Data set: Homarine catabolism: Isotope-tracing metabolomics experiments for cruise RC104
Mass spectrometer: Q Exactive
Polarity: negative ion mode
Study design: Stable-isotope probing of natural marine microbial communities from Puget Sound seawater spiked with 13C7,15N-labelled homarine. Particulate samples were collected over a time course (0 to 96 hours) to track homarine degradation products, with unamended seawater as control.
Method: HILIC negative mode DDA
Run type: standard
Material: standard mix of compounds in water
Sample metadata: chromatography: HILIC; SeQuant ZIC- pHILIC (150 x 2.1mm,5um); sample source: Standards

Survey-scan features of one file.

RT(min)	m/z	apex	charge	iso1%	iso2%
14.73	114.985	1.6e4	-	-	-
14.73	160.948	1.2e4	-	-	-
14.73	135.035	1.2e4	-	-	-
14.74	61.003	2.2e4	-	-	-
14.74	138.913	1.3e4	-	-	-
14.78	301.925	1.1e4	-	-	-
14.81	65.013	8.8e4	-	-	-
14.81	131.035	8.0e4	-	-	-
14.81	157.051	7.7e4	-	-	-
14.81	125.035	6.9e4	-	-	-
14.81	97.039	6.6e4	-	-	-
14.81	95.024	6.3e4	-	-	-
14.81	138.066	6.1e4	-	-	-
14.81	162.066	5.1e4	-	-	-
14.81	114.018	4.9e4	-	-	-
14.81	66.008	4.9e4	-	-	-
14.81	186.078	4.7e4	-	-	-
14.81	121.040	4.3e4	-	-	-
14.81	65.997	3.9e4	-	-	-
14.81	90.008	3.8e4	-	-	-
14.81	149.046	3.8e4	-	-	-
14.81	144.056	3.3e4	-	-	-
14.81	160.051	3.2e4	-	-	-
14.81	96.008	3.1e4	-	-	-
14.81	134.071	3.1e4	-	-	-
14.81	116.024	3.1e4	-	-	-
14.81	161.046	2.7e4	-	-	-
14.81	173.083	2.6e4	-	-	-
14.81	127.050	2.6e4	-	-	-
14.81	140.046	2.6e4	-	-	-
14.81	84.019	2.4e4	-	-	-
14.81	150.030	2.4e4	-	-	-
14.81	187.062	2.1e4	-	-	-
14.81	210.078	1.9e4	-	-	-
14.81	94.913	1.7e4	-	-	-
14.81	115.014	1.7e4	-	-	-
14.81	158.046	1.5e4	-	-	-
14.81	104.024	1.5e4	-	-	-
14.81	119.060	1.4e4	-	-	-
14.83	94.992	5.5e4	-	-	-
